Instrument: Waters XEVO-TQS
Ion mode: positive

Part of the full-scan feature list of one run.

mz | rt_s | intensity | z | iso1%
753.386 | 215 | 8.8e7 | - | -
753.450 | 215 | 7.5e7 | - | -
753.514 | 215 | 6.0e7 | - | -
535.757 | 215 | 5.6e7 | - | -
753.578 | 215 | 5.4e7 | - | -
751.402 | 215 | 5.2e7 | - | -
535.693 | 215 | 5.2e7 | - | -
535.629 | 215 | 5.0e7 | - | -
753.898 | 215 | 4.9e7 | - | -
753.706 | 215 | 4.9e7 | - | -
753.770 | 215 | 4.8e7 | - | -
753.642 | 215 | 4.8e7 | - | -
612.313 | 215 | 4.8e7 | - | -
753.962 | 215 | 4.7e7 | - | -
487.621 | 215 | 4.6e7 | - | -
753.834 | 215 | 4.5e7 | - | -
754.026 | 215 | 4.3e7 | - | -
536.397 | 215 | 3.8e7 | - | -
805.936 | 216 | 9.7e7 | - | -
806.000 | 216 | 9.3e7 | - | -
806.064 | 216 | 9.3e7 | - | -
805.872 | 216 | 9.2e7 | - | -
806.128 | 216 | 9.1e7 | - | -
805.808 | 216 | 8.9e7 | - | -
806.192 | 216 | 8.4e7 | - | -
805.744 | 216 | 8.3e7 | - | -
805.680 | 216 | 7.6e7 | - | -
805.616 | 216 | 7.2e7 | - | -
806.320 | 216 | 6.3e7 | - | -
331.619 | 216 | 5.5e7 | - | -
194.555 | 222 | 1.3e8 | - | -
194.491 | 222 | 1.3e8 | - | -
195.068 | 222 | 1.3e8 | - | -
195.132 | 222 | 1.3e8 | - | -
193.531 | 222 | 1.3e8 | - | -
195.004 | 222 | 1.3e8 | - | -
714.982 | 223 | 1.3e8 | - | -
714.726 | 223 | 1.3e8 | - | -
714.790 | 223 | 1.3e8 | - | -
715.046 | 224 | 1.3e8 | - | -
